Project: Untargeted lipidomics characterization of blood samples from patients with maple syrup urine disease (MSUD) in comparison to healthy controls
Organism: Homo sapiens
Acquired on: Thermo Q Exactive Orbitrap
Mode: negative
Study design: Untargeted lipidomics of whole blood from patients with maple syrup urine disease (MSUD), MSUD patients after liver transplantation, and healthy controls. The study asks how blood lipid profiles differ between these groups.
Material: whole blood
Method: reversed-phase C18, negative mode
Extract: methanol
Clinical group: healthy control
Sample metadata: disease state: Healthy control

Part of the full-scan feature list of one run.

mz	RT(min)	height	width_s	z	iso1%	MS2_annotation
910.6915	3.50	3.6e5	8	1	70
988.7719	3.50	3.3e5	5	-	-
873.7065	3.52	1.1e8	5	1	55
899.7222	3.52	7.1e6	5	1	55
651.6048	3.52	3.8e6	4	-	-
799.6684	3.52	2.4e6	5	1	51
849.6627	3.52	1.8e6	4	1	50
832.6223	3.52	1.6e6	5	1	61
724.6464	3.52	1.6e6	5	1	54
955.7094	3.52	1.2e6	6	1	43
936.7060	3.52	1.1e6	5	1	69
876.6798	3.52	9.1e5	7	-	-
722.6310	3.52	7.3e5	5	1	41
912.7064	3.52	5.6e5	6	1	55
772.6414	3.52	5.1e5	9	-	-
809.6261	3.52	5.0e5	5	-	-
903.7179	3.52	3.0e5	5	1	54
696.6168	3.52	2.4e5	5	-	-
692.6199	3.55	5.9e6	5	1	49
666.6046	3.55	1.7e6	4	1	52
739.5883	3.55	5.9e5	5	1	52
718.6365	3.55	5.0e5	4	1	44
742.6569	3.55	4.1e5	4	-	-
706.6356	3.57	1.4e8	4	1	50
680.6200	3.57	2.8e7	4	1	47
646.6139	3.57	1.3e7	4	1	46	C42H80NO3-
709.6100	3.57	1.1e7	4	1	44
682.5912	3.57	1.1e7	3	1	69
887.7229	3.57	4.7e6	4	1	51
620.5984	3.57	2.4e6	4	1	48
656.5760	3.57	2.0e6	3	1	47
736.6472	3.57	1.9e6	4	1	53
784.6221	3.57	7.1e5	5	1	44
617.4822	3.57	6.1e5	16	1	52
902.8535	3.57	5.1e5	4	-	-
687.5573	3.57	3.9e5	4	-	-
788.6392	3.57	3.8e5	4	1	50
958.7899	3.57	3.7e5	4	1	53
1449.9759	3.57	3.4e5	4	-	-
972.8074	3.57	3.2e5	4	1	66
760.6065	3.57	3.2e5	4	-	-
930.8858	3.57	3.2e5	3	1	45
776.6770	3.57	2.9e5	4	-	-
732.6514	3.58	6.6e6	4	1	50
810.6388	3.58	1.1e6	4	1	50	C47H89NO7P-
664.6252	3.58	1.0e6	4	1	50
914.7213	3.58	7.9e5	5	1	62
690.6412	3.58	6.5e5	3	1	54
672.6299	3.58	4.2e5	4	-	-
964.7368	3.58	2.7e5	5	-	-
901.7383	3.59	1.2e7	3	1	57
720.6513	3.59	1.9e6	4	1	47
726.6621	3.59	1.1e6	3	1	44
697.6107	3.59	1.1e6	3	-	-
877.6875	3.59	8.7e5	9	1	50
634.6144	3.59	7.2e5	3	1	44
930.7166	3.59	5.3e5	4	1	60
904.7101	3.59	5.0e5	4	1	60
938.7208	3.59	4.2e5	7	1	47
983.7427	3.59	3.3e5	4	1	53
694.6357	3.61	8.2e6	4	1	47
670.5917	3.61	9.3e5	3	1	47
678.6406	3.61	3.0e5	3	1	53
846.6226	3.61	2.6e5	17	1	40
708.6514	3.62	6.4e7	4	1	49
648.6297	3.62	5.9e6	4	1	46
674.6447	3.62	5.0e5	4	1	55
684.6075	3.64	8.5e6	3	1	44
711.6261	3.64	7.7e6	4	1	51
734.6670	3.64	5.9e6	4	1	53
692.6568	3.64	3.1e6	3	1	51
808.6132	3.64	1.0e6	4	1	60
666.6409	3.64	9.4e5	4	1	51
738.6591	3.64	7.0e5	7	-	-
960.8062	3.64	3.6e5	4	1	56
974.8219	3.64	3.5e5	3	1	72
790.6536	3.64	3.2e5	3	1	46
904.8710	3.64	3.1e5	4	1	56
718.6716	3.64	2.8e5	2	-	-
812.6526	3.64	2.6e5	6	1	55
722.6674	3.65	2.8e6	4	1	51
714.6425	3.65	5.0e5	4	1	27
698.6189	3.65	4.5e5	7	1	52
916.7369	3.65	3.8e5	4	1	63
723.5947	3.65	2.5e5	3	-	-
932.7308	3.66	3.5e5	3	1	66
680.6564	3.66	3.3e5	4	1	44
958.7472	3.66	2.6e5	4	1	61
736.6833	3.69	3.9e6	4	1	52
694.6726	3.69	2.6e6	3	1	51
739.6586	3.69	7.1e5	4	1	45
676.6611	3.69	3.1e5	4	1	45
720.6883	3.70	3.2e5	3	1	43
809.6466	3.70	2.7e5	2	1	64
701.5949	3.74	2.0e6	10	-	-
703.5985	3.74	3.4e5	12	1	22
722.7037	3.74	3.4e5	3	1	51
911.6911	3.78	2.7e5	3	1	78
861.6755	3.78	3.6e5	2	1	70
887.6906	3.79	5.6e5	3	1	75
937.7055	3.79	2.8e5	4	1	79
284.2677	3.81	1.0e6	65	-	-
913.7060	3.81	8.4e5	3	1	82
715.6107	3.81	5.1e5	12	1	54
911.7354	3.81	2.8e5	3	1	54
937.7509	3.82	5.2e5	4	1	68
939.7195	3.82	4.4e5	4	-	-
940.7244	3.82	4.3e5	4	-	-
863.6910	3.82	4.2e5	3	1	55
889.7066	3.83	1.5e6	2	1	63
913.7502	3.83	1.3e6	3	1	63
963.7661	3.83	4.4e5	3	1	66
915.7191	3.84	1.0e6	4	1	87
939.7661	3.84	8.2e5	3	1	64
942.7392	3.85	4.3e5	4	1	59
965.7813	3.86	4.1e5	3	1	76
941.7314	3.86	3.3e5	6	-	-
865.7070	3.86	2.5e5	3	1	60
915.7659	3.87	1.7e6	3	1	63
889.7503	3.87	2.6e5	3	1	58
891.7223	3.88	1.6e6	2	1	62
941.7811	3.88	1.2e6	3	1	59
917.7321	3.88	9.8e5	5	-	-
918.7408	3.88	9.3e5	3	-	-
944.7540	3.89	3.1e5	3	1	57
146.9648	3.89	2.8e5	11	-	-
970.8810	3.89	2.6e5	3	1	64
235.9735	3.90	5.2e5	43	1	6
184.0971	3.90	3.4e5	65	1	12
129.0544	3.90	3.3e5	13	-	-
171.1017	3.90	3.2e5	67	1	11
917.7812	3.91	1.2e6	3	1	60
365.2187	3.91	3.3e5	88	-	-
893.7379	3.92	1.4e6	3	1	61
943.7963	3.92	6.6e5	3	1	57
283.2643	3.92	5.1e6	66	-	-
919.7480	3.92	9.1e5	6	-	-
920.7567	3.92	8.6e5	3	1	64
946.7715	3.92	2.6e5	3	1	65
972.8963	3.92	2.4e5	4	1	64
311.1689	3.95	5.6e6	64	1	18	C17H27O3S-
325.1845	3.96	5.4e6	64	1	20	C18H29O3S-
339.2001	3.96	3.6e6	64	1	20
297.1531	3.96	1.7e6	64	1	18	C16H25O3S-
305.1976	3.96	6.3e5	77	-	-
389.3096	3.97	4.3e6	53	-	-
265.1481	3.97	5.6e5	64	1	14
327.1804	4.02	2.5e5	64	-	-
390.3128	4.04	1.0e6	53	1	12
158.9745	4.04	9.3e5	71	-	-
313.1649	4.04	2.7e5	64	-	-
201.0250	4.72	1.3e6	5	1	10
217.0028	4.72	1.2e6	5	1	7
234.9758	4.72	9.5e5	7	1	6
141.0157	4.75	3.1e6	8	1	5
223.0199	4.75	2.8e5	4	1	6
305.0236	4.75	2.7e5	4	1	8
810.5300	4.84	4.1e5	7	1	48
